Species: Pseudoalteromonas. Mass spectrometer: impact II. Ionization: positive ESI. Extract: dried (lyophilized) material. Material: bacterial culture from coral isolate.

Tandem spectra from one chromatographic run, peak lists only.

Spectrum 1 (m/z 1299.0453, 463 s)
986.545 44
985.546 109
984.541 216
973.531 63
972.532 191
971.531 545
970.528 999

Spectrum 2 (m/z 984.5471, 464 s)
984.544 999
982.527 10
968.522 7
967.521 19
939.526 5
912.535 7
911.528 13

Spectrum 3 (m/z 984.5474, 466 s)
984.546 999
982.529 10
968.525 7
967.521 16
940.526 5
939.524 7
912.535 7
911.530 12

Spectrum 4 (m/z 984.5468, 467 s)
984.546 999
982.531 8
968.526 9
967.522 18
966.533 5
939.526 6
912.536 7
911.531 13

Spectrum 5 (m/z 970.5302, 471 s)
970.532 999
954.509 11
953.507 26
952.523 7
936.488 6
926.512 10
925.511 11
898.520 11
897.516 22

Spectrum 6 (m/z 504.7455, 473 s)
504.744 999
502.781 282
341.837 173
156.175 348
86.098 212

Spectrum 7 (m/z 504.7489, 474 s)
502.782 999
156.175 741
112.087 620

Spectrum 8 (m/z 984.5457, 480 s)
984.546 999
982.530 10
968.523 8
967.521 19
940.524 6
939.525 7
912.532 7
911.530 14

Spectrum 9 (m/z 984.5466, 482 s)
984.547 999
982.530 13
968.523 10
967.522 20
966.537 5
940.526 6
939.526 8
912.535 8
911.531 16

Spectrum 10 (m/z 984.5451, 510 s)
984.546 999
968.524 9
967.521 20
940.526 6
939.524 7
912.533 8
911.530 16

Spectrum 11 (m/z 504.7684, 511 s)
504.768 999
502.785 350
342.170 233
341.837 477
232.117 170
156.174 405
112.086 183
88.039 136

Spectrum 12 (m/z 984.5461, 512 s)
984.546 999
968.522 9
967.520 19
940.524 6
939.524 8
912.536 8
911.530 15

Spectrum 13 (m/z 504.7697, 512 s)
504.768 999
502.783 334
342.170 187
341.837 336
232.117 159
156.174 337
112.087 273
86.096 180

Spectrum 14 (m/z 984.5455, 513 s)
984.546 999
968.521 8
967.522 20
940.528 5
939.524 6
912.534 7
911.531 14

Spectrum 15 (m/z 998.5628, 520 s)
998.561 999
996.546 455

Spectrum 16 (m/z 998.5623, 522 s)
998.560 999
996.546 460
981.532 16
925.541 10

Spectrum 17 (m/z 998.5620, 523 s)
998.560 999
996.545 240

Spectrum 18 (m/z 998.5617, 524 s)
998.560 999
996.544 129
981.536 14
925.543 12

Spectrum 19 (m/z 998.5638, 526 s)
998.560 999
996.545 41
982.536 8
981.531 14
925.540 9

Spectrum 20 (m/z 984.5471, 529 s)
984.547 999
982.528 22
967.518 20

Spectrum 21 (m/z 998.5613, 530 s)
998.560 999
996.544 13
982.527 9
981.534 16
925.549 9

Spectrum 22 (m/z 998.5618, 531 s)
998.562 999
982.541 7
981.540 13
926.551 7
925.547 11

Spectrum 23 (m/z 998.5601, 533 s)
998.560 999
982.540 7
981.536 14
953.539 6
925.547 8

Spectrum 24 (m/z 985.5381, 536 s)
985.533 999
968.514 18

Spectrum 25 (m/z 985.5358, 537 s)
985.534 999
967.520 15
912.517 13

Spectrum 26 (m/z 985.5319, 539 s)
985.534 999
158.093 14

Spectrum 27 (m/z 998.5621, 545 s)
998.561 999
982.539 8
981.536 17
953.540 7
926.548 7
925.545 13

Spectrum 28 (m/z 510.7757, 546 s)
510.776 999
346.175 90
170.191 69
86.096 53

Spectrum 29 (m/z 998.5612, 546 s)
998.561 999
982.539 7
981.534 15
926.548 5
925.546 11

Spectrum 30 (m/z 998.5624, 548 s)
998.561 999
982.539 7
981.537 16
925.545 11

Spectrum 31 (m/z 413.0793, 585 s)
413.080 968
411.082 681
224.992 59
223.989 626
222.995 87
221.991 546
203.101 70
202.098 399
191.101 121
190.097 999
188.082 83
175.084 236
163.087 101
148.063 49
144.076 93
143.073 828

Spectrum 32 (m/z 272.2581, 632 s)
272.258 999
104.070 106

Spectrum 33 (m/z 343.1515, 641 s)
343.151 999
341.221 180
311.195 58
267.129 39
239.100 40
166.158 64
134.083 56
84.081 49

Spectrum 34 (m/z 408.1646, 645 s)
406.305 55
336.206 52
252.113 131
247.218 57
245.154 111
166.012 36
165.019 114
164.016 999
143.084 53

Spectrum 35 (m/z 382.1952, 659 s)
382.195 999
334.191 81
319.168 99
306.162 129
304.145 70
302.165 87
290.129 59
275.140 46
221.073 41
177.139 66
173.070 66

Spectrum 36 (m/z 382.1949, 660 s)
382.195 999
334.191 101
319.167 74
306.160 118
304.143 73
291.137 46
290.128 75
278.131 58
275.139 56
274.132 55
221.074 50
173.070 80
135.054 47

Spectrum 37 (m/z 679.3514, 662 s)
323.195 187
322.191 999
311.195 30
310.192 102

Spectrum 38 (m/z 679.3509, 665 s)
323.194 187
322.191 999
311.195 33
310.190 114

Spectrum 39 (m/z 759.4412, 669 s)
438.261 44
324.197 22
323.195 229
322.191 999
310.192 31
297.242 122

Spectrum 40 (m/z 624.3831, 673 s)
622.029 425
540.006 38
477.989 24
325.181 28
323.195 166
322.191 999

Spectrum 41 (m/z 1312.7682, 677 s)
1312.767 85
877.520 32
876.516 160
875.513 407
440.269 34
439.264 187
438.261 999
421.255 40
420.251 185
377.209 22
298.246 52
297.242 334
216.064 23

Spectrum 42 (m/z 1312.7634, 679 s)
1312.763 91
877.518 38
876.517 185
875.513 409
440.266 28
439.264 190
438.260 999
421.252 42
420.250 177
377.208 22
298.245 39
297.242 322
216.062 22

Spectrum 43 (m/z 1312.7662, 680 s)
1312.768 87
877.519 65
876.518 187
875.513 448
439.264 205
438.261 999
421.254 54
420.251 178
377.209 33
298.247 52
297.242 331

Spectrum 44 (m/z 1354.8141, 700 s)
1354.813 177
905.552 29
904.550 86
903.544 222
454.284 31
453.279 217
452.277 999
312.261 146
311.258 777

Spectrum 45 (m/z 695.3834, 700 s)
337.210 76
336.207 453
326.213 23
325.210 225
324.206 999

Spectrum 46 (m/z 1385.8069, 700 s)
1385.808 25
905.550 32
904.548 138
903.545 327
453.281 68
452.277 383
312.261 188
311.258 999

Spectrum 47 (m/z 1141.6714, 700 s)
1141.669 68
338.214 23
337.210 205
336.207 999
325.210 169
324.207 837
311.258 20

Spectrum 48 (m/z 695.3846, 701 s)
337.210 76
336.207 415
326.212 24
325.210 226
324.207 999

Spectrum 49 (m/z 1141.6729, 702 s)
1141.666 72
337.210 221
336.206 999
325.210 172
324.206 876

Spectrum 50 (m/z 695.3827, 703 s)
337.210 61
336.207 318
326.214 24
325.210 224
324.207 999

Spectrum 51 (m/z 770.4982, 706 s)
453.280 178
452.277 919
434.267 43
336.204 31
324.207 999
312.262 127
311.258 755
280.263 46
216.062 46
155.011 32

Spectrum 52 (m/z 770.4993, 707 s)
453.281 81
452.277 442
434.268 29
336.207 29
324.207 999
312.262 64
311.258 352

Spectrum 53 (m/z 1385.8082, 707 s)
1385.816 41
905.554 59
904.549 239
903.547 505
454.283 30
453.281 210
452.278 999
435.270 29
434.267 153
312.262 65
311.258 335

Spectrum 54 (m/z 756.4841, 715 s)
454.281 30
453.280 175
452.276 999
434.265 54
324.208 24
312.261 126
311.258 711
280.264 58
273.188 31
216.063 32
155.009 39

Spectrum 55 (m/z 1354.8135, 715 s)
1354.811 159
905.550 24
904.547 74
903.545 192
454.283 29
453.280 224
452.277 999
434.267 72
311.257 83

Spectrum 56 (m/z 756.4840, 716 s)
454.282 33
453.279 208
452.276 999
434.265 49
324.206 25
312.261 121
311.258 748
280.264 58
273.189 29
237.221 25
216.063 29
155.010 39

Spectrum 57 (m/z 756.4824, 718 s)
453.280 206
452.276 999
434.266 65
324.206 26
312.261 124
311.257 748
280.263 53
273.187 26
237.220 24
216.063 44
155.012 38

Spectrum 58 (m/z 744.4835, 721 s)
442.280 21
441.279 171
440.275 999
422.266 73
379.225 29
305.214 20
300.261 109
299.257 749
273.188 30
268.265 58
216.063 29
155.010 23

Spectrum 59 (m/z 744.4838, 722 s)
442.280 25
441.278 211
440.275 999
422.265 66
379.223 20
300.261 119
299.257 726
273.187 26
268.263 65
216.062 29
155.009 35

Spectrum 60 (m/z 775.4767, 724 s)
440.276 27
337.209 56
336.206 253
325.210 195
324.206 999
